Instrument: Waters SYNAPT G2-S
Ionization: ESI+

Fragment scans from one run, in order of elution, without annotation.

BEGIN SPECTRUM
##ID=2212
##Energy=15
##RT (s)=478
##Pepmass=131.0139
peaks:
104.994 = 50
115.022 = 100
END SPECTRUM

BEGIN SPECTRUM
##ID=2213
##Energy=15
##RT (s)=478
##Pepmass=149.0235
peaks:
76.382 = 29
119.015 = 100
137.023 = 29
149.025 = 90
END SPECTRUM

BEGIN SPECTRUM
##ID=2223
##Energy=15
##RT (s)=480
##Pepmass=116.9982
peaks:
67.666 = 55
75.086 = 30
100.777 = 100
102.452 = 51
END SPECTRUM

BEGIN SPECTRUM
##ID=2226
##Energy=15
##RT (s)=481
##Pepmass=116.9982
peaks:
95.467 = 100
END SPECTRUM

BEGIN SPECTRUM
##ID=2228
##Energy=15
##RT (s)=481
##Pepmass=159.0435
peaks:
54.891 = 32
56.988 = 37
62.989 = 40
63.942 = 28
69.056 = 38
78.985 = 38
81.069 = 59
85.008 = 44
87.026 = 81
101.003 = 37
103.022 = 26
105.016 = 24
113.004 = 60
117.000 = 66
144.022 = 25
144.868 = 100
159.042 = 60
END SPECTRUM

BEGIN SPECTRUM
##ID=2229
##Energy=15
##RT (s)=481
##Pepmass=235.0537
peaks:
78.985 = 11
113.105 = 10
132.013 = 7
138.950 = 100
140.953 = 10
156.954 = 11
156.960 = 14
159.031 = 9
164.964 = 12
178.126 = 35
194.975 = 21
200.990 = 7
205.137 = 25
235.054 = 33
END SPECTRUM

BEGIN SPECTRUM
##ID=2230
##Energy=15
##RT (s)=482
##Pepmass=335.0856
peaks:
67.056 = 8
104.944 = 6
122.954 = 41
124.946 = 9
136.969 = 6
138.949 = 100
139.948 = 25
140.949 = 10
140.959 = 6
140.962 = 18
146.952 = 6
146.957 = 14
156.958 = 17
157.959 = 7
159.042 = 20
162.982 = 7
163.987 = 6
164.962 = 28
165.965 = 7
172.966 = 9
176.964 = 13
176.997 = 6
178.981 = 9
180.995 = 6
182.988 = 15
190.975 = 9
194.974 = 12
200.999 = 24
202.976 = 22
203.985 = 8
217.032 = 7
219.002 = 14
219.009 = 34
220.009 = 16
261.054 = 49
262.053 = 10
END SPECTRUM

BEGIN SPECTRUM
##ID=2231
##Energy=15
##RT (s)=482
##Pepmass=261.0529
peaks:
95.060 = 57
106.961 = 92
122.957 = 98
123.025 = 39
134.954 = 80
135.007 = 71
136.971 = 76
138.950 = 51
147.022 = 35
151.109 = 59
158.000 = 27
162.985 = 55
179.134 = 98
185.009 = 80
188.074 = 39
190.981 = 63
191.977 = 43
203.986 = 88
227.079 = 100
END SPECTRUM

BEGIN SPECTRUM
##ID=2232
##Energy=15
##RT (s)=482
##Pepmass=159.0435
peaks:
78.984 = 21
85.009 = 50
86.010 = 17
86.992 = 47
87.024 = 55
99.025 = 33
101.007 = 17
111.023 = 15
111.089 = 16
113.006 = 22
116.995 = 18
117.000 = 19
118.000 = 17
129.036 = 40
131.044 = 19
141.033 = 37
159.045 = 100
END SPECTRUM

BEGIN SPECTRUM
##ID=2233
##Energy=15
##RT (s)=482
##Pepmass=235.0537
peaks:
78.985 = 16
106.066 = 25
120.942 = 16
122.953 = 56
138.949 = 100
139.123 = 36
153.962 = 33
156.959 = 28
157.959 = 15
158.958 = 13
160.092 = 15
162.987 = 36
174.967 = 22
198.914 = 18
235.057 = 63
END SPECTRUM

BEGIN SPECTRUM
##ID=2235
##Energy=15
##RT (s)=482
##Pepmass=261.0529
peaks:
78.982 = 24
78.987 = 48
104.944 = 28
108.958 = 24
110.079 = 33
122.955 = 100
131.015 = 43
135.009 = 21
136.970 = 29
137.004 = 51
137.973 = 46
139.950 = 39
146.095 = 33
148.968 = 21
160.035 = 22
162.172 = 34
162.985 = 58
176.961 = 37
180.999 = 98
182.989 = 27
183.987 = 34
190.979 = 21
200.997 = 79
206.082 = 52
210.067 = 42
END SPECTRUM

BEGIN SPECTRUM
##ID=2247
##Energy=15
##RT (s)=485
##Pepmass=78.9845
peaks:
55.216 = 27
56.594 = 50
56.660 = 95
58.220 = 35
60.418 = 61
63.758 = 25
64.252 = 34
65.846 = 29
70.998 = 100
75.836 = 48
76.114 = 30
END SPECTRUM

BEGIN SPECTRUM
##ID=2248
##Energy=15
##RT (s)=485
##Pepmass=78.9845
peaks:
63.557 = 95
65.937 = 100
END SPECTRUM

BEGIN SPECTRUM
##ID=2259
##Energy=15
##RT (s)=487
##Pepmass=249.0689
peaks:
61.993 = 38
67.927 = 42
77.935 = 33
105.935 = 82
110.977 = 33
118.965 = 42
119.057 = 67
122.996 = 69
130.132 = 33
134.074 = 42
134.993 = 78
138.949 = 58
139.836 = 51
145.001 = 44
152.961 = 98
157.140 = 49
163.017 = 100
167.104 = 33
167.941 = 44
170.854 = 91
178.066 = 44
181.864 = 42
184.043 = 56
184.159 = 36
190.976 = 42
194.186 = 33
196.919 = 53
197.791 = 51
203.849 = 33
213.063 = 33
213.075 = 62
223.237 = 58
223.808 = 71
END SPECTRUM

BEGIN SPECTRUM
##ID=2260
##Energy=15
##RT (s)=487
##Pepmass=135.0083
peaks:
50.060 = 100
78.983 = 73
88.075 = 33
94.996 = 82
107.014 = 40
END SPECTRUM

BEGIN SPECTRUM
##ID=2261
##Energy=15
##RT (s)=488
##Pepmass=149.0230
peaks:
58.072 = 66
77.006 = 100
112.103 = 48
END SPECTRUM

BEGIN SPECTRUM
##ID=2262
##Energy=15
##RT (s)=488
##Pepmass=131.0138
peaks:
101.002 = 52
121.152 = 59
127.506 = 100
END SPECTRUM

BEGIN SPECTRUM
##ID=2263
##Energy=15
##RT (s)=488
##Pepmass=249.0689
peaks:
71.062 = 73
73.981 = 88
95.972 = 37
96.076 = 34
104.945 = 49
105.000 = 78
111.089 = 73
120.972 = 44
122.957 = 98
134.928 = 51
165.995 = 49
170.060 = 100
171.988 = 41
177.024 = 46
180.036 = 44
193.058 = 37
221.076 = 49
249.065 = 39
END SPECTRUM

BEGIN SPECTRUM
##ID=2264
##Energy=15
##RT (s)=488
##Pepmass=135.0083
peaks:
89.686 = 68
114.103 = 98
129.830 = 100
END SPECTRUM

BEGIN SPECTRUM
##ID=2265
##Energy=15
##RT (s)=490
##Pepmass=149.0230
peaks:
93.001 = 87
111.007 = 100
135.090 = 66
END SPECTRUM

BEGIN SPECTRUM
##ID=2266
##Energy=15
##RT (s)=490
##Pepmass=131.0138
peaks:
104.602 = 100
END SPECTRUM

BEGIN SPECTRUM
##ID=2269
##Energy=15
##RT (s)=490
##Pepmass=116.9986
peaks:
59.419 = 100
END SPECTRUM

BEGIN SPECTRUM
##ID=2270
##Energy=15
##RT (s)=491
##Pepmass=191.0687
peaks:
62.990 = 65
63.990 = 32
75.026 = 20
77.006 = 37
87.027 = 38
87.992 = 21
97.010 = 24
101.005 = 87
103.019 = 58
105.001 = 39
106.978 = 34
113.006 = 89
114.009 = 23
114.998 = 48
116.997 = 34
119.014 = 100
131.013 = 41
136.059 = 44
142.032 = 39
157.022 = 27
END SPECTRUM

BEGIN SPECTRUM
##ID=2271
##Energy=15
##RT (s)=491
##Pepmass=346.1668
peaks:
78.984 = 3
79.053 = 3
84.079 = 2
107.062 = 3
122.954 = 7
123.090 = 2
135.088 = 6
137.106 = 2
138.949 = 21
140.965 = 6
146.951 = 3
150.101 = 3
151.107 = 6
152.115 = 9
153.112 = 2
156.961 = 3
162.984 = 9
163.985 = 5
164.962 = 2
164.967 = 3
165.123 = 4
175.112 = 2
176.962 = 3
176.996 = 2
190.975 = 4
190.980 = 3
191.133 = 2
197.011 = 3
219.007 = 14
219.014 = 3
261.053 = 15
265.087 = 2
286.168 = 2
328.159 = 6
332.325 = 8
346.167 = 100
END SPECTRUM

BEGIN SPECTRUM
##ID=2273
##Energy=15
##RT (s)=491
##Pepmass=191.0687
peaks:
62.990 = 79
77.004 = 30
78.983 = 46
78.987 = 36
91.022 = 72
92.997 = 72
103.019 = 53
103.024 = 63
111.090 = 46
113.004 = 83
115.017 = 90
116.998 = 100
117.033 = 60
119.013 = 51
120.975 = 33
121.028 = 25
127.020 = 97
129.037 = 46
131.014 = 86
131.048 = 49
132.016 = 91
132.982 = 30
134.029 = 44
135.092 = 26
137.091 = 32
159.045 = 26
171.135 = 26
173.063 = 26
END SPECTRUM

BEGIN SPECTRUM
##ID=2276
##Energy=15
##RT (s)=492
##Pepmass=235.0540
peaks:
60.974 = 17
98.080 = 31
106.066 = 20
116.998 = 38
118.960 = 14
118.991 = 42
120.939 = 38
138.947 = 41
138.952 = 88
139.948 = 18
142.963 = 31
150.944 = 16
156.956 = 57
156.962 = 7
165.965 = 20
170.945 = 34
177.110 = 29
183.149 = 27
197.104 = 14
212.935 = 17
235.053 = 100
END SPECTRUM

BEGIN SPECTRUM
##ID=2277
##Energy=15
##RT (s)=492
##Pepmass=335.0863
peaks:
78.984 = 18
81.070 = 12
104.949 = 10
120.939 = 16
122.954 = 46
131.014 = 11
138.948 = 100
139.949 = 11
140.945 = 10
146.955 = 8
156.959 = 28
159.045 = 29
160.866 = 8
162.984 = 36
164.964 = 33
172.968 = 13
180.976 = 9
180.994 = 11
182.972 = 9
188.998 = 25
190.979 = 32
194.971 = 38
195.052 = 8
195.975 = 11
200.997 = 59
202.978 = 9
203.978 = 10
218.997 = 8
219.008 = 65
220.007 = 11
222.982 = 13
261.053 = 61
261.060 = 11
262.053 = 21
273.137 = 16
319.134 = 12
END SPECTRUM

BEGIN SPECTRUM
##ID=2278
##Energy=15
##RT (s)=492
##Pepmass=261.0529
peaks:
74.987 = 27
78.985 = 91
104.949 = 56
105.000 = 33
131.012 = 33
135.008 = 89
136.972 = 100
141.069 = 30
142.961 = 33
143.080 = 21
146.955 = 64
156.958 = 80
156.976 = 33
160.964 = 21
161.949 = 49
162.980 = 34
164.968 = 20
186.970 = 66
190.979 = 23
200.977 = 20
220.147 = 36
227.076 = 33
234.835 = 27
246.065 = 37
END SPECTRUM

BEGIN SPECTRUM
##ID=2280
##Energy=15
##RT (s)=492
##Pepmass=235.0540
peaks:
62.990 = 7
91.001 = 10
116.998 = 6
122.958 = 10
123.936 = 27
138.949 = 100
139.013 = 13
139.948 = 14
140.940 = 5
140.945 = 8
141.963 = 10
151.121 = 7
164.964 = 8
178.982 = 14
195.895 = 6
219.012 = 8
235.052 = 13
END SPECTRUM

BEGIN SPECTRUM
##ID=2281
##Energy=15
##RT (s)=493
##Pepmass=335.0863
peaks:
79.054 = 12
80.982 = 6
98.078 = 7
118.003 = 6
122.954 = 47
123.957 = 6
136.969 = 8
138.949 = 100
139.948 = 7
140.948 = 7
140.963 = 13
146.952 = 7
149.141 = 6
156.958 = 27
158.961 = 16
159.044 = 26
162.984 = 25
164.964 = 23
164.985 = 7
174.981 = 6
175.986 = 7
176.997 = 9
180.994 = 9
190.978 = 12
194.974 = 23
195.975 = 6
200.998 = 33
202.980 = 24
204.002 = 6
205.860 = 6
219.009 = 53
220.988 = 13
261.053 = 44
262.051 = 6
266.258 = 9
292.314 = 27
END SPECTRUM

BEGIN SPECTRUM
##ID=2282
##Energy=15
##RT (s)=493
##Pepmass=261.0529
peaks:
62.992 = 55
78.984 = 91
81.071 = 73
92.997 = 33
124.954 = 33
126.051 = 36
138.946 = 91
138.965 = 62
139.086 = 58
156.958 = 31
163.022 = 40
169.062 = 40
176.963 = 49
190.975 = 53
192.976 = 100
195.977 = 71
200.997 = 62
219.002 = 72
219.007 = 74
227.070 = 42
253.817 = 38
END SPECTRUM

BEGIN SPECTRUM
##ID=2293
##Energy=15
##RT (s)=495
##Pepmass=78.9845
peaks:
50.237 = 56
50.415 = 100
52.745 = 47
54.281 = 88
55.677 = 66
61.320 = 47
64.262 = 53
71.839 = 80
74.833 = 44
END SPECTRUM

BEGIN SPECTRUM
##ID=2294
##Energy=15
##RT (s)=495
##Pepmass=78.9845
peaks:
64.608 = 100
70.426 = 78
END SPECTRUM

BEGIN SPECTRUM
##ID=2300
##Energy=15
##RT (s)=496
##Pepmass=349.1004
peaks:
73.884 = 16
78.985 = 21
81.070 = 14
87.956 = 19
91.051 = 13
111.092 = 23
122.950 = 17
122.955 = 47
138.950 = 100
140.964 = 35
144.167 = 13
156.958 = 20
158.976 = 16
160.980 = 18
162.985 = 21
164.964 = 26
164.984 = 16
165.112 = 19
173.005 = 15
175.056 = 20
190.976 = 29
200.995 = 34
202.976 = 13
219.009 = 43
220.013 = 15
220.084 = 23
221.007 = 16
231.241 = 16
243.126 = 16
244.955 = 17
261.052 = 96
290.053 = 14
319.827 = 13
328.022 = 18
340.273 = 28
347.151 = 25
END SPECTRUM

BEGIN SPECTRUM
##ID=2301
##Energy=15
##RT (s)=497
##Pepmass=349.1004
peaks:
65.039 = 18
113.106 = 12
122.955 = 72
123.088 = 10
138.950 = 100
139.949 = 18
140.966 = 30
146.955 = 12
148.969 = 27
156.958 = 32
159.045 = 21
162.979 = 8
162.985 = 9
164.964 = 24
172.966 = 7
174.985 = 15
176.962 = 23
177.000 = 8
182.988 = 25
190.976 = 28
200.997 = 33
201.003 = 10
201.101 = 12
202.000 = 29
202.989 = 7
205.043 = 8
208.986 = 9
213.076 = 7
219.008 = 61
261.055 = 44
262.051 = 14
281.236 = 10
309.249 = 9
310.118 = 8
328.733 = 10
330.167 = 11
END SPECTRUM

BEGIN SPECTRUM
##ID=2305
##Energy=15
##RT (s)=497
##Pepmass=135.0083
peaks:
52.034 = 76
64.938 = 71
68.014 = 39
71.948 = 33
74.099 = 35
74.983 = 100
87.028 = 87
87.989 = 30
110.024 = 34
111.019 = 65
112.952 = 36
135.009 = 65
END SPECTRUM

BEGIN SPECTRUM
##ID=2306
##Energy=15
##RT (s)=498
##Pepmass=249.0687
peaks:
73.002 = 100
87.029 = 33
102.108 = 56
120.052 = 43
122.955 = 36
139.163 = 19
156.957 = 26
166.029 = 25
175.844 = 33
190.868 = 28
196.854 = 36
200.790 = 22
202.105 = 17
215.064 = 47
219.006 = 47
221.214 = 21
231.009 = 27
245.841 = 17
END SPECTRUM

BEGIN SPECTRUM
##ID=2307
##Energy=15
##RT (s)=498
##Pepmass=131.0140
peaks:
78.985 = 100
END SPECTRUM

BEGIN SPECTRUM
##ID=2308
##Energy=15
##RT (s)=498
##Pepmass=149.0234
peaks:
53.939 = 57
77.007 = 100
85.009 = 64
92.999 = 82
133.021 = 71
END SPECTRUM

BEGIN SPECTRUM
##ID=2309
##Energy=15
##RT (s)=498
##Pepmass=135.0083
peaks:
61.426 = 100
97.009 = 48
END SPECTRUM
